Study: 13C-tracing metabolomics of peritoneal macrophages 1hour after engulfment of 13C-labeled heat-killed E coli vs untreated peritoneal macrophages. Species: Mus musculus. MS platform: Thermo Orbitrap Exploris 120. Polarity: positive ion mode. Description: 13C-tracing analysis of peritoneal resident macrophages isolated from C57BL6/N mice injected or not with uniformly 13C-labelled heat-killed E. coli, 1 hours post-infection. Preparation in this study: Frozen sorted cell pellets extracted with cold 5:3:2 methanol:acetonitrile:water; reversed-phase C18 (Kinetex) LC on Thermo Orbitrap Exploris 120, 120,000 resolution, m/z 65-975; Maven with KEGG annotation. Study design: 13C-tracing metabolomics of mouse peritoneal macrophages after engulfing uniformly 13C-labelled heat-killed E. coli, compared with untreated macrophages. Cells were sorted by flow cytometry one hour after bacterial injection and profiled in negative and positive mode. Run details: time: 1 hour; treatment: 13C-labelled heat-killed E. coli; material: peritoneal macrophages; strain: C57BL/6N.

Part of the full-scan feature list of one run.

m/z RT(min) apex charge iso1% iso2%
119.029 1.31 6.6e4 - - -
184.986 1.31 6.4e5 - - -
90.507 1.31 4.9e5 - - -
199.988 1.31 4.5e5 - - -
115.964 1.31 2.4e5 - - -
101.012 1.31 8.6e4 - - -
100.510 1.32 1.3e6 - - -
102.034 1.32 5.8e5 - - -
82.537 1.32 8.6e5 - - -
87.081 1.32 1.6e5 - - -
158.003 1.33 4.9e5 - - -
182.962 1.33 7.4e4 - - -
115.964 1.33 2.0e5 - - -
105.016 1.34 7.8e4 - - -
119.029 1.34 6.8e4 - - -
138.480 1.34 6.6e4 - - -
70.013 1.34 3.7e5 - - -
101.012 1.34 7.9e4 - - -
184.986 1.35 5.7e5 - - -
166.086 1.35 1.9e5 - - -
170.488 1.35 7.5e4 - - -
96.961 1.35 7.3e4 - - -
101.509 1.36 1.9e5 - - -
115.964 1.36 1.7e5 - - -
83.536 1.36 1.0e5 - - -
90.507 1.36 4.7e5 - - -
112.520 1.36 7.2e4 - - -
100.510 1.38 1.2e6 - - -
114.972 1.38 2.6e5 - - -
128.904 1.38 8.6e4 - - -
162.998 1.38 8.5e4 - - -
131.974 1.38 1.2e6 1 3 -
68.993 1.39 5.3e5 - - -
151.035 1.39 1.3e5 - - -
98.016 1.39 9.0e4 - - -
119.029 1.39 8.2e4 - - -
112.018 1.39 7.3e5 - - -
157.974 1.39 1.4e5 - - -
297.242 1.39 1.1e5 - - -
131.974 1.39 1.1e6 - - -
158.003 1.40 5.1e5 - - -
101.012 1.40 9.7e4 - - -
485.812 1.40 9.1e4 - - -
184.986 1.41 6.1e5 - - -
150.014 1.41 1.0e5 - - -
87.004 1.41 1.6e6 - - -
100.510 1.41 1.3e6 - - -
115.964 1.42 2.1e5 - - -
114.066 1.42 1.1e5 - - -
110.023 1.42 6.8e4 - - -
81.521 1.43 8.7e5 - - -
200.972 1.43 3.8e5 1 7 -
200.000 1.43 1.1e5 - - -
108.518 1.43 1.6e5 - - -
105.520 1.43 1.1e5 - - -
148.977 1.44 3.9e5 - - -
119.029 1.44 8.1e4 - - -
237.221 1.44 6.8e4 - - -
77.999 1.44 1.2e6 - - -
176.013 1.45 1.5e5 - - -
68.993 1.46 4.8e5 - - -
187.960 1.47 6.9e4 - - -
118.528 1.48 7.6e5 - - -
131.974 1.48 1.2e6 - - -
199.988 1.48 4.9e5 - - -
158.003 1.48 4.6e5 1 6 -
68.993 1.48 4.5e5 - - -
115.964 1.48 2.4e5 - - -
182.988 1.48 1.1e5 - - -
143.959 1.48 9.6e4 - - -
101.012 1.48 8.0e4 - - -
90.507 1.49 4.5e5 - - -
184.961 1.49 1.0e5 - - -
88.023 1.49 1.1e5 - - -
112.520 1.49 9.1e4 - - -
181.996 1.50 9.0e4 - - -
130.967 1.50 3.8e5 - - -
139.963 1.50 3.3e5 - - -
255.376 1.50 8.7e4 - - -
176.972 1.51 9.1e5 - - -
82.537 1.51 7.8e5 - - -
119.029 1.51 9.0e4 - - -
184.986 1.51 6.3e5 - - -
171.993 1.51 5.6e5 1 4 -
78.999 1.51 8.2e4 - - -
68.993 1.52 4.9e5 - - -
143.959 1.52 1.1e5 - - -
101.096 1.52 1.3e5 - - -
187.960 1.53 7.8e4 - - -
131.974 1.54 1.1e6 - - -
266.884 1.54 1.1e5 - - -
113.060 1.54 7.8e4 - - -
241.216 1.54 6.8e4 - - -
90.507 1.54 4.0e5 - - -
156.966 1.54 2.4e5 - - -
119.029 1.54 7.9e4 - - -
112.520 1.54 7.2e4 - - -
223.064 1.55 1.0e5 - - -
370.355 1.56 9.6e4 - - -
139.982 1.56 6.7e4 - - -
143.959 1.56 9.6e4 - - -
160.972 1.56 8.5e4 - - -
109.516 1.57 8.3e4 - - -
467.801 1.57 7.9e4 - - -
91.028 1.58 1.4e5 - - -
254.949 1.58 7.5e4 - - -
294.863 1.58 8.7e4 - - -
119.029 1.58 6.9e4 - - -
100.510 1.59 1.2e6 - - -
143.959 1.59 1.0e5 - - -
149.956 1.60 1.7e5 - - -
143.959 1.60 9.9e4 - - -
304.892 1.61 3.0e5 - - -
292.376 1.61 1.6e5 - - -
281.247 1.61 8.3e4 - - -
158.972 1.61 7.3e4 - - -
131.974 1.61 1.2e6 - - -
184.986 1.61 6.1e5 - - -
68.993 1.61 5.5e5 - - -
204.967 1.61 1.9e5 - - -
130.905 1.62 7.5e4 - - -
276.897 1.62 2.8e5 - - -
115.964 1.62 2.1e5 - - -
161.970 1.62 1.2e5 - - -
77.001 1.62 6.4e4 - - -
186.956 1.63 1.5e6 - - -
155.107 1.64 6.9e4 - - -
194.118 1.65 2.7e5 - - -
109.023 1.65 5.4e5 - - -
143.959 1.65 1.1e5 - - -
112.520 1.65 7.5e4 - - -
158.003 1.66 4.1e5 - - -
720.389 1.66 2.0e5 - - -
757.412 1.66 3.2e5 - - -
448.291 1.66 2.3e5 1 29 -
523.250 1.66 1.5e5 - - -
210.112 1.66 7.6e4 - - -
204.089 1.66 6.7e4 - - -
199.988 1.66 4.9e5 - - -
173.078 1.66 6.8e4 - - -
115.964 1.67 2.9e5 - - -
101.012 1.67 9.6e4 - - -
109.023 1.68 6.5e5 - - -
156.991 1.68 1.7e5 - - -
365.193 1.68 7.6e4 - - -
81.521 1.68 6.9e5 - - -
133.975 1.68 6.4e4 - - -
102.034 1.69 8.3e5 - - -
115.964 1.69 2.9e5 - - -
828.257 1.69 2.0e5 - - -
792.077 1.69 1.8e5 - - -
770.567 1.69 1.0e5 - - -
114.055 1.69 6.4e4 - - -
90.507 1.70 4.6e5 - - -
794.580 1.70 2.2e5 - - -
195.123 1.70 2.1e5 - - -
217.105 1.70 1.9e5 - - -
192.138 1.70 1.1e5 - - -
275.889 1.70 1.4e5 - - -
229.155 1.70 8.5e4 - - -
186.956 1.71 1.0e6 - - -
239.149 1.71 5.4e5 - - -
261.131 1.71 2.1e5 - - -
284.207 1.71 1.4e5 - - -
177.980 1.71 1.1e5 - - -
303.884 1.71 2.8e5 - - -
256.175 1.71 1.4e5 - - -
146.118 1.71 9.4e4 - - -
299.913 1.71 6.9e4 - - -
205.097 1.72 7.5e5 - - -
188.071 1.72 4.8e5 - - -
99.081 1.72 3.1e5 - - -
216.134 1.72 2.3e5 - - -
149.956 1.72 2.1e5 - - -
199.108 1.72 1.4e5 - - -
150.128 1.72 8.3e4 - - -
231.170 1.72 3.6e5 - - -
83.061 1.72 8.8e4 - - -
112.018 1.73 1.4e6 - - -
300.202 1.73 4.9e5 - - -
283.175 1.73 3.3e5 - - -
305.157 1.73 1.9e5 - - -
344.228 1.73 7.7e5 1 17 -
269.095 1.73 3.6e5 - - -
263.142 1.73 1.3e5 - - -
349.183 1.73 1.3e5 - - -
314.181 1.73 1.0e5 - - -
114.017 1.73 7.5e4 - - -
84.081 1.74 9.8e5 - - -
201.008 1.74 2.7e5 - - -
327.201 1.74 2.0e5 - - -
158.096 1.74 9.3e4 - - -
129.979 1.74 8.3e4 - - -
181.996 1.74 7.4e4 - - -
358.207 1.74 1.5e5 - - -
256.263 1.74 7.2e4 - - -
227.175 1.74 6.5e4 - - -
388.254 1.75 9.9e5 - - -
402.233 1.75 2.3e5 - - -
225.110 1.75 8.8e4 - - -
